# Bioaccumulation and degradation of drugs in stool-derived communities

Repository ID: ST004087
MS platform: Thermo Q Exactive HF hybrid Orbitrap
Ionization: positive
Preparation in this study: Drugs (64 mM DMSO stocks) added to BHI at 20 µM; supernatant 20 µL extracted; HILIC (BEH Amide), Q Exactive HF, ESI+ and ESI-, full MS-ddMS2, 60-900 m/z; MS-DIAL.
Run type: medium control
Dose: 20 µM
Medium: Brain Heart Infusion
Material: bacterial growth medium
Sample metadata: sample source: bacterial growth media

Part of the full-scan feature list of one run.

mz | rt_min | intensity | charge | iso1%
100.1124 | 2.47 | 5.1e5 | - | -
403.2557 | 2.47 | 4.6e5 | - | -
723.4404 | 2.47 | 4.0e5 | - | -
368.2297 | 2.47 | 3.8e5 | - | -
440.2509 | 2.47 | 3.6e5 | - | -
706.3231 | 2.47 | 3.6e5 | - | -
213.1598 | 2.47 | 3.5e5 | - | -
251.1854 | 2.47 | 3.2e5 | - | -
411.2603 | 2.48 | 4.6e6 | 1 | 21
286.1762 | 2.48 | 4.2e6 | 1 | 14
659.3403 | 2.48 | 4.0e6 | 1 | 38
181.0972 | 2.48 | 3.0e6 | 1 | 9
130.0864 | 2.48 | 2.6e6 | - | -
546.2926 | 2.48 | 2.2e6 | 1 | 34
187.1078 | 2.48 | 1.6e6 | - | -
373.2448 | 2.48 | 1.6e6 | - | -
262.1188 | 2.48 | 1.5e6 | - | -
245.1498 | 2.48 | 1.4e6 | - | -
218.1024 | 2.48 | 8.0e5 | - | -
415.2554 | 2.48 | 7.8e5 | - | -
620.2719 | 2.48 | 7.2e5 | - | -
447.2271 | 2.48 | 6.4e5 | - | -
226.0822 | 2.48 | 5.5e5 | - | -
158.0813 | 2.48 | 5.4e5 | - | -
254.1138 | 2.48 | 5.4e5 | - | -
397.2451 | 2.48 | 4.9e5 | - | -
367.1502 | 2.48 | 4.7e5 | - | -
385.2084 | 2.48 | 4.1e5 | - | -
118.5973 | 2.48 | 4.1e5 | - | -
226.1187 | 2.48 | 4.0e5 | - | -
312.1920 | 2.48 | 4.0e5 | - | -
506.2980 | 2.48 | 3.8e5 | - | -
524.3081 | 2.48 | 3.6e5 | - | -
201.1236 | 2.48 | 3.6e5 | - | -
488.2519 | 2.48 | 3.3e5 | - | -
513.3036 | 2.48 | 3.2e5 | - | -
686.3988 | 2.48 | 3.8e6 | 1 | 36
780.3907 | 2.48 | 2.9e6 | 1 | 45
433.2424 | 2.48 | 2.8e6 | - | -
245.1609 | 2.48 | 2.6e6 | - | -
681.3222 | 2.48 | 1.9e6 | - | -
245.1246 | 2.48 | 1.7e6 | - | -
354.2003 | 2.48 | 1.5e6 | - | -
568.2744 | 2.48 | 1.4e6 | - | -
310.1740 | 2.48 | 1.4e6 | - | -
224.1758 | 2.48 | 1.2e6 | - | -
122.0636 | 2.48 | 1.1e6 | - | -
88.1125 | 2.48 | 1.0e6 | - | -
183.1130 | 2.48 | 1.0e6 | - | -
141.0659 | 2.48 | 8.9e5 | - | -
156.0769 | 2.48 | 8.5e5 | - | -
720.3908 | 2.48 | 7.1e5 | - | -
446.2616 | 2.48 | 5.5e5 | - | -
105.0372 | 2.48 | 5.5e5 | - | -
118.1228 | 2.48 | 5.0e5 | - | -
380.1930 | 2.48 | 4.9e5 | - | -
316.1504 | 2.48 | 4.2e5 | - | -
201.1368 | 2.48 | 3.2e5 | - | -
225.1212 | 2.49 | 3.8e6 | - | -
551.2999 | 2.49 | 1.7e6 | 2 | 48
89.0714 | 2.49 | 1.0e6 | - | -
137.0686 | 2.49 | 3.4e5 | - | -
708.3809 | 2.50 | 1.3e6 | 1 | 39
573.2816 | 2.50 | 1.1e6 | 2 | 83
134.1128 | 2.50 | 7.3e5 | - | -
588.3034 | 2.50 | 4.3e5 | - | -
194.0224 | 2.50 | 4.3e5 | - | -
562.7923 | 2.50 | 3.9e5 | - | -
146.1652 | 2.50 | 3.5e5 | - | -
243.1341 | 2.50 | 1.8e6 | 1 | 13
247.1031 | 2.50 | 1.8e6 | - | -
124.0871 | 2.50 | 1.6e6 | - | -
525.2672 | 2.50 | 1.2e6 | 1 | 29
730.3624 | 2.50 | 1.1e6 | - | -
315.0903 | 2.50 | 1.1e6 | - | -
201.0871 | 2.50 | 8.5e5 | - | -
245.0897 | 2.50 | 7.5e5 | - | -
259.1032 | 2.50 | 7.3e5 | - | -
641.2698 | 2.50 | 6.8e5 | 2 | 55
798.3516 | 2.50 | 4.4e5 | - | -
327.0905 | 2.50 | 4.1e5 | - | -
245.0510 | 2.51 | 2.9e6 | - | -
313.0383 | 2.51 | 1.8e6 | 1 | 10
607.2754 | 2.51 | 1.3e6 | 2 | 74
547.2490 | 2.51 | 1.1e6 | 1 | 28
770.8506 | 2.51 | 6.9e5 | - | -
267.0718 | 2.51 | 6.6e5 | - | -
838.8383 | 2.51 | 6.1e5 | - | -
383.0780 | 2.51 | 5.9e5 | - | -
675.2635 | 2.51 | 5.9e5 | 2 | 45
449.0134 | 2.51 | 5.4e5 | - | -
335.0591 | 2.51 | 3.8e5 | - | -
552.3023 | 2.51 | 3.7e5 | - | -
451.0657 | 2.51 | 3.4e5 | - | -
307.0838 | 2.51 | 3.2e5 | - | -
362.0200 | 2.52 | 3.0e6 | 1 | 11
294.0325 | 2.52 | 1.9e6 | 1 | 16
381.0259 | 2.52 | 1.4e6 | - | -
430.0076 | 2.52 | 8.5e5 | - | -
215.1267 | 2.52 | 6.2e5 | - | -
